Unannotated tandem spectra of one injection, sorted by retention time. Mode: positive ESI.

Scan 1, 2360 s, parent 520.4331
Dominant (> 50 %): m/z 503.333	502.388	475.346
Intermediate (10–50 %): m/z 504.275	501.518	485.519	484.408	474.681	462.381	461.281	457.306	447.405	423.422	282.044	169.087
Minor (≤ 10 %): m/z 366.240	281.132	276.255

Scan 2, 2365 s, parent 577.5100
Dominant (> 50 %): m/z 321.208	320.244	319.331	265.218	264.187	263.211	240.197	239.198
Intermediate (10–50 %): m/z 559.513	521.723	503.582	246.204	245.240	241.213	177.047	175.174	163.178	123.057

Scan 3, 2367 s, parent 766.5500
Dominant (> 50 %): m/z 625.605	549.583
Intermediate (10–50 %): m/z 749.545	748.579	437.238	184.060
Minor (≤ 10 %): m/z 731.208	723.571	707.522	706.490	668.682	626.391	623.656	581.734	406.380	403.386	375.394	341.367

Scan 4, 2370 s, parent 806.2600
Dominant (> 50 %): m/z 743.212	505.150
Intermediate (10–50 %): m/z 621.744	504.211	503.114	447.240	446.250	445.241	431.140	430.130	429.089	373.139	372.160	371.131	357.162	355.171	281.071	184.083

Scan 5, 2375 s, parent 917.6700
Dominant (> 50 %): m/z 471.365	470.342	469.339

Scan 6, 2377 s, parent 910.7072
Dominant (> 50 %): m/z 791.573	650.589
Intermediate (10–50 %): m/z 893.642	892.637	852.460	850.650	823.744	788.798	770.657	725.709	709.604	611.544	604.710	602.450	359.185	355.087	286.107	283.064

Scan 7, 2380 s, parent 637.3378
Dominant (> 50 %): m/z 431.190
Intermediate (10–50 %): m/z 581.284	375.144	367.217	353.210	297.086
Minor (≤ 10 %): m/z 432.165	337.206	285.163	229.083

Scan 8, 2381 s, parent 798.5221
Dominant (> 50 %): m/z 780.616	599.557
Intermediate (10–50 %): m/z 739.617	727.595	657.640	626.575	613.663	460.325	459.346	183.989
Minor (≤ 10 %): m/z 781.558	766.642	762.630	755.914	735.585	697.575	625.848	496.366

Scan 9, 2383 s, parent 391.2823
Dominant (> 50 %): m/z 279.072	148.932
Intermediate (10–50 %): m/z 261.108	166.979	113.073
Minor (≤ 10 %): m/z 373.286

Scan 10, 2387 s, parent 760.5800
Dominant (> 50 %): m/z 183.976
Intermediate (10–50 %): m/z 619.464	575.503
Minor (≤ 10 %): m/z 742.563	505.114	504.217	431.100	280.981

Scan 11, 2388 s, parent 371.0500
Dominant (> 50 %): m/z 355.127	329.006
Intermediate (10–50 %): m/z 353.223	259.146	241.156	195.048	129.006
Minor (≤ 10 %): m/z 325.307	310.953	295.027	283.053	147.059

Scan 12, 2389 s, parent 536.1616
Dominant (> 50 %): m/z 299.061	281.050	149.044
Intermediate (10–50 %): m/z 415.035	359.027	344.975	223.063	221.083	167.055
Minor (≤ 10 %): m/z 341.016	326.964	239.094

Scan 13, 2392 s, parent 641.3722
Dominant (> 50 %): m/z 194.944
Intermediate (10–50 %): m/z 623.547	341.336
Minor (≤ 10 %): m/z 624.542	596.523	577.452	560.296	456.347	283.236

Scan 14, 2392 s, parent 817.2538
Dominant (> 50 %): m/z 184.072
Intermediate (10–50 %): m/z 198.973
Minor (≤ 10 %): m/z 185.076	124.999

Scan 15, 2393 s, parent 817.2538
Dominant (> 50 %): m/z 632.646	631.661	184.035
Intermediate (10–50 %): m/z 799.601	798.693	757.703	756.700	645.458	600.572	599.600	513.419	198.959
Minor (≤ 10 %): m/z 800.749	785.507	743.686	697.759	630.660	327.297

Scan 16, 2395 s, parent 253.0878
Dominant (> 50 %): m/z 235.144	210.951	194.950
Intermediate (10–50 %): m/z 217.249	192.938
Minor (≤ 10 %): m/z 225.111	207.242	197.165	183.135	168.871	135.088	121.065

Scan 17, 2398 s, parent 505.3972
Dominant (> 50 %): m/z 460.447
Intermediate (10–50 %): m/z 489.211	488.430	487.457	459.542	447.471	417.933
Minor (≤ 10 %): m/z 443.780	416.963	374.288	370.867	364.684	321.358	261.236	228.138	201.128	153.165	137.018

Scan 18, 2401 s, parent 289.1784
Dominant (> 50 %): m/z 271.206
Intermediate (10–50 %): m/z 272.064	245.126	243.185	231.109	229.035	219.246	106.117
Minor (≤ 10 %): m/z 228.248	227.155	205.098	187.128	171.162	163.139	161.124	159.046	149.060	123.072

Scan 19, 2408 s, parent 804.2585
Dominant (> 50 %): m/z 619.558
Intermediate (10–50 %): m/z 786.652	785.536	761.495	745.586	741.146	717.559	663.567	609.621	605.615	503.112	445.028	429.069	183.963
Minor (≤ 10 %): m/z 787.547	371.044	355.121	281.017

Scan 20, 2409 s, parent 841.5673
Dominant (> 50 %): m/z 657.631
Intermediate (10–50 %): m/z 625.570
Minor (≤ 10 %): m/z 824.819	757.793	656.643	655.729

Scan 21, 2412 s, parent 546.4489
Dominant (> 50 %): m/z 447.309
Intermediate (10–50 %): m/z 529.391	528.528
Minor (≤ 10 %): m/z 501.375	483.364

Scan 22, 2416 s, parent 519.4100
Dominant (> 50 %): m/z 501.497
Intermediate (10–50 %): m/z 503.330	502.506	483.534	474.363	473.489	456.383	414.865	371.222	281.124
Minor (≤ 10 %): m/z 500.501	461.471	460.482	459.427	443.387	431.432	313.146	151.177

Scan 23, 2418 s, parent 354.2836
Dominant (> 50 %): m/z 175.079	103.046
Intermediate (10–50 %): m/z 337.177
Minor (≤ 10 %): m/z 336.340

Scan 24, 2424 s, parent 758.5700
Dominant (> 50 %): m/z 184.016
Intermediate (10–50 %): m/z 617.514	586.564	503.158	429.185	281.019
Minor (≤ 10 %): m/z 740.707	699.655	698.690	564.639	504.186	341.010	195.036

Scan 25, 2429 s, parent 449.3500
Dominant (> 50 %): m/z 291.162	290.149	141.072
Intermediate (10–50 %): m/z 309.226	308.223	289.084	142.089	99.106	85.120
Minor (≤ 10 %): m/z 433.230	431.463	307.189	150.049	148.976	143.061	86.100

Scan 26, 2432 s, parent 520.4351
Dominant (> 50 %): m/z 503.441
Intermediate (10–50 %): m/z 512.747	505.197	504.375	502.545	485.497	476.370	475.404	463.387	461.493	447.424
Minor (≤ 10 %): m/z 486.300	477.448	462.355	459.373	445.421	281.022	255.182

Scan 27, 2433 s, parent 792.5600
Dominant (> 50 %): m/z 607.627	575.562
Intermediate (10–50 %): m/z 651.572	606.620	605.628	437.226
Minor (≤ 10 %): m/z 775.548	774.436	729.413	463.304

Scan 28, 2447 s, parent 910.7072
Dominant (> 50 %): m/z 892.641	725.650	650.563
Intermediate (10–50 %): m/z 893.610	852.566	851.622	850.709	850.017	826.771	824.547	823.550	794.541	791.617	651.620	649.617	628.584	627.902	283.013

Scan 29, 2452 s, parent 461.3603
Dominant (> 50 %): m/z 321.182	307.171	303.129	289.177	155.053	141.089	99.101
Intermediate (10–50 %): m/z 166.971	148.955	85.108

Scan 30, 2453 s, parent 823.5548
Dominant (> 50 %): m/z 305.979	222.013	184.072
Intermediate (10–50 %): m/z 640.496	341.303	120.966	104.107
Minor (≤ 10 %): m/z 646.452	624.501	602.531	311.236	223.016	185.076

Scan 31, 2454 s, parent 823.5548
Dominant (> 50 %): m/z 805.624
Intermediate (10–50 %): m/z 806.493	792.576	791.693	788.756	765.841	764.599	763.580	722.617	721.714	705.504	638.575	628.700	385.332	306.018	222.001	184.080
Minor (≤ 10 %): m/z 787.490

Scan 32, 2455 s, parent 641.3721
Dominant (> 50 %): m/z 194.950
Intermediate (10–50 %): m/z 624.474	623.519	596.484	581.323	517.451	456.410
Minor (≤ 10 %): m/z 611.526	609.588	583.482	578.668	577.561	567.424	543.467	537.455	536.411	353.362	341.316

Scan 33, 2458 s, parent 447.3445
Dominant (> 50 %): m/z 289.066	141.071
Intermediate (10–50 %): m/z 307.163	99.104	85.096
Minor (≤ 10 %): m/z 148.955

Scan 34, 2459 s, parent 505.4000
Dominant (> 50 %): m/z 487.315	460.412
Intermediate (10–50 %): m/z 488.323	459.475	441.267	435.338	423.084	281.067	167.175
Minor (≤ 10 %): m/z 486.502	482.531	469.196	446.205	445.055	407.210	282.925	193.231	151.936

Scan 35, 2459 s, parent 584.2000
Dominant (> 50 %): m/z 239.075	237.078
Intermediate (10–50 %): m/z 238.079
Minor (≤ 10 %): m/z 313.094	311.097

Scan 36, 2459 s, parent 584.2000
Dominant (> 50 %): m/z 535.102
Intermediate (10–50 %): m/z 238.993	237.019
Minor (≤ 10 %): m/z 373.103	238.027

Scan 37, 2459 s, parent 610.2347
Dominant (> 50 %): m/z 355.068	285.008	221.083
Intermediate (10–50 %): m/z 418.994	400.984	344.976	299.061	281.050	266.997	239.094	237.078	184.072	149.044	104.107
Minor (≤ 10 %): m/z 549.338	415.037	225.042	167.054

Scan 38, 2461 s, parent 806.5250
Dominant (> 50 %): m/z 607.586
Intermediate (10–50 %): m/z 788.587	719.502	705.561	687.573	665.588	625.614	621.610	533.535	184.011
Minor (≤ 10 %): m/z 747.541	746.645	724.688	701.630	694.687	603.628	589.646	385.380

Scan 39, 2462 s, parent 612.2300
Dominant (> 50 %): m/z 357.070	355.033
Intermediate (10–50 %): m/z 595.366	594.547	593.679	579.348	556.356	535.132	356.030	281.032
Minor (≤ 10 %): m/z 580.651	567.457	549.548	513.405	373.132	269.130	223.115	221.168

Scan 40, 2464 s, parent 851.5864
Dominant (> 50 %): m/z 851.577	607.529
Intermediate (10–50 %): m/z 806.588	566.294	385.327	324.267
Minor (≤ 10 %): m/z 793.581	496.405

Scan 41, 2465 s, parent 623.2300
Dominant (> 50 %): m/z 605.502	567.302	367.238	313.218
Intermediate (10–50 %): m/z 606.507	604.546	578.510	577.508	563.388	562.307	559.517	535.217	511.290	510.295	311.226	293.179	239.238	183.046

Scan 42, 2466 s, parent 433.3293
Dominant (> 50 %): m/z 289.145	275.092	141.089	127.069
Intermediate (10–50 %): m/z 415.316	322.967	320.925	307.188	293.105	148.986	99.089	85.099
Minor (≤ 10 %): m/z 416.266	288.361

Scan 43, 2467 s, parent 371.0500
Dominant (> 50 %): m/z 355.042	328.955
Intermediate (10–50 %): m/z 353.170	295.010	259.124	241.105	194.966
Minor (≤ 10 %): m/z 325.265	310.897	146.947	128.971

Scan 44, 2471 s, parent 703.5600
Dominant (> 50 %): m/z 183.992
Intermediate (10–50 %): m/z 685.628	185.987	184.994

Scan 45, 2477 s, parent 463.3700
Dominant (> 50 %): m/z 446.089
Intermediate (10–50 %): m/z 445.246	351.211	333.094	323.230	322.260	309.133	308.124	305.163	304.176	291.129	290.095	289.140	156.058	155.113	142.047	141.027	85.117

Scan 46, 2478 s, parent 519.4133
Dominant (> 50 %): m/z 501.435	474.267
Intermediate (10–50 %): m/z 503.180	502.330	500.472	461.459	459.277	417.441	389.323	341.266	280.985	256.083	247.177
Minor (≤ 10 %): m/z 476.519	438.383	419.231	415.033	392.318

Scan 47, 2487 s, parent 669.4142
Dominant (> 50 %): m/z 651.560	613.398	571.481
Intermediate (10–50 %): m/z 650.605	625.557	623.351	611.499	606.636	605.509	593.402	588.612	564.424	563.562	545.562	504.364	484.271	469.417	432.171

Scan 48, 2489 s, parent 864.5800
Dominant (> 50 %): m/z 679.665
Intermediate (10–50 %): m/z 846.677	832.587	806.505	777.630	763.590	724.612	607.664	601.627	258.154
Minor (≤ 10 %): m/z 851.480	828.572	805.653	801.482	779.692	723.628	719.697	681.682

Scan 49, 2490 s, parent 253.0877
Dominant (> 50 %): m/z 235.124	210.988	194.980
Intermediate (10–50 %): m/z 217.171	207.194	193.057
Minor (≤ 10 %): m/z 236.105	225.112	197.146	179.210	169.030	151.195	141.162	137.092	123.120

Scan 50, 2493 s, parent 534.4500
Dominant (> 50 %): m/z 516.390
Intermediate (10–50 %): m/z 517.487	489.524	488.782	476.289	471.483	404.239	312.094	311.229	238.075	237.088
Minor (≤ 10 %): m/z 526.288	461.329	460.348	447.361	435.415	433.341	123.051

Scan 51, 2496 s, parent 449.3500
Dominant (> 50 %): m/z 291.135	290.182	289.160	142.068	141.079
Intermediate (10–50 %): m/z 431.424	309.143	308.188	149.032	143.048	100.111	85.104
Minor (≤ 10 %): m/z 433.051	404.080	391.277	389.337	307.284	149.968

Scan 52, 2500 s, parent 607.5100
Dominant (> 50 %): m/z 590.528	589.577	279.153
Intermediate (10–50 %): m/z 551.308	549.463	547.301	533.536	413.375	267.254	184.047
Minor (≤ 10 %): m/z 571.544	515.526	509.387	383.382	351.256	309.204	266.257	237.092

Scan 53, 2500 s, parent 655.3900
Dominant (> 50 %): m/z 203.179	121.101	119.085	109.101	105.070	97.101	95.085	93.070	91.054
Intermediate (10–50 %): m/z 447.002	415.774	394.214	283.060	191.812	158.910	123.115	107.085	101.958

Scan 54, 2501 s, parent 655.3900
Dominant (> 50 %): m/z 637.422	592.628	341.373	194.944
Intermediate (10–50 %): m/z 638.477	625.241	619.625	610.657	599.354	598.324	597.490	579.499	574.693	525.348	475.476	371.312	267.314	145.061

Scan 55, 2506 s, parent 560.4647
Dominant (> 50 %): m/z 461.341
Intermediate (10–50 %): m/z 543.518	542.483	515.277	502.349
Minor (≤ 10 %): m/z 516.256	500.368	479.331	462.508	448.087	309.276	255.179

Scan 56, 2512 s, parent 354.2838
Dominant (> 50 %): m/z 175.110	103.068
Intermediate (10–50 %): m/z 337.263
Minor (≤ 10 %): m/z 309.238

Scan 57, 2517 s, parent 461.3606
Dominant (> 50 %): m/z 303.069	289.005	140.995
Intermediate (10–50 %): m/z 321.138	307.139	155.043	99.056	85.118
Minor (≤ 10 %): m/z 148.906	113.068	83.043

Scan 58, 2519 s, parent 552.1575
Dominant (> 50 %): m/z 237.026
Intermediate (10–50 %): m/z 534.948	503.097
Minor (≤ 10 %): m/z 507.538

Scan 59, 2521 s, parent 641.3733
Dominant (> 50 %): m/z 623.518	517.523	195.070
Intermediate (10–50 %): m/z 624.509	622.580	606.544	605.775	596.485	583.579	581.376	578.556	565.453	511.447	505.981	495.489	456.388	339.261	283.296

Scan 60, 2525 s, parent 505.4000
Dominant (> 50 %): m/z 487.465	460.344	283.113
Intermediate (10–50 %): m/z 488.380	469.452	463.003	447.322	445.346	431.332	429.349	417.083	333.324	300.824	282.009	281.084	207.093	195.084
Minor (≤ 10 %): m/z 197.119

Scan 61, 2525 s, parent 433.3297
Dominant (> 50 %): m/z 98.984
Intermediate (10–50 %): m/z 210.949	208.952	149.022

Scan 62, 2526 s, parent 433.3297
Dominant (> 50 %): m/z 289.120	275.061	141.064	127.026
Intermediate (10–50 %): m/z 415.321	322.896	320.872	307.157	293.131	149.011	99.062	85.121
Minor (≤ 10 %): m/z 318.980	287.928

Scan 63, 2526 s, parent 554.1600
Dominant (> 50 %): m/z 239.074	237.078
Intermediate (10–50 %): m/z 238.079
Minor (≤ 10 %): m/z 511.117	255.233

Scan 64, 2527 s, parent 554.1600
Dominant (> 50 %): m/z 239.007	236.988
Intermediate (10–50 %): m/z 537.309	536.683	505.089	238.001
Minor (≤ 10 %): m/z 535.485	509.405	491.483

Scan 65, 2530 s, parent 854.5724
Dominant (> 50 %): m/z 222.013
Intermediate (10–50 %): m/z 184.072	120.966
Minor (≤ 10 %): m/z 767.455	655.501	487.219	124.036

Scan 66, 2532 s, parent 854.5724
Dominant (> 50 %): m/z 753.527	669.653	221.939
Intermediate (10–50 %): m/z 836.653	767.561	655.559	633.620	610.524	588.308
Minor (≤ 10 %): m/z 837.742	822.596	809.681	795.769	769.495	756.743	609.474	487.285	184.024

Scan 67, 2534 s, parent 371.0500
Dominant (> 50 %): m/z 355.055	328.985
Intermediate (10–50 %): m/z 353.103	311.070	295.061	259.128	241.116	195.024	147.010	128.940
Minor (≤ 10 %): m/z 325.331

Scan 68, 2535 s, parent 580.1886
Dominant (> 50 %): m/z 323.233
Intermediate (10–50 %): m/z 562.537	561.629	535.504	517.507	324.228
Minor (≤ 10 %): m/z 571.571	564.265	563.430	524.453	482.399	476.277	420.236	297.284	266.253	265.199	240.179

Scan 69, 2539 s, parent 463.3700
Dominant (> 50 %): m/z 446.176	291.146
Intermediate (10–50 %): m/z 445.343	351.190	322.317	309.188	308.262	305.166	304.199	303.225	290.158	289.110	156.092	155.090	142.074	141.069	99.086	85.102

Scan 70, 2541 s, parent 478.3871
Dominant (> 50 %): m/z 460.346	184.071	154.159	149.024	100.112	99.043
Intermediate (10–50 %): m/z 439.209	392.094	335.740	269.932	244.051	222.098	137.133	97.065	97.039	91.049

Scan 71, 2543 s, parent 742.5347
Dominant (> 50 %): m/z 724.513	697.462	683.495	601.585
Intermediate (10–50 %): m/z 725.578	696.631	649.464	644.643	641.487	599.554	379.327	184.016
Minor (≤ 10 %): m/z 679.752	643.655	633.552	623.493	459.511	365.319

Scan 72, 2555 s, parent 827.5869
Dominant (> 50 %): m/z 102.055
Intermediate (10–50 %): m/z 184.072
Minor (≤ 10 %): m/z 794.469	767.474	644.470	279.267	243.994	121.101	95.085

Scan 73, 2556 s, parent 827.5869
Dominant (> 50 %): m/z 583.564
Intermediate (10–50 %): m/z 827.593	782.546	542.288	361.280	324.300
Minor (≤ 10 %): m/z 809.646	768.624	767.561	496.340

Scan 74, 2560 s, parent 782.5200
Dominant (> 50 %): m/z 583.536
Intermediate (10–50 %): m/z 764.505	723.567	681.523	641.636	509.474	183.994
Minor (≤ 10 %): m/z 670.591	663.489	601.616	491.453

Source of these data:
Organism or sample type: Mus musculus
Mass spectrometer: LTQ Orbitrap Velos
Preparation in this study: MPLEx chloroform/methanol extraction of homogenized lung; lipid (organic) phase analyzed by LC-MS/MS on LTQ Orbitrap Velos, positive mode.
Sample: material: lung; time: 4 days; method: lipidomics LC-MS/MS positive mode, LTQ Orbitrap Velos
Title: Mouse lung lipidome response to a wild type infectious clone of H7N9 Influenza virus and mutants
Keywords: omics, lipidomics, H7N9
MassIVE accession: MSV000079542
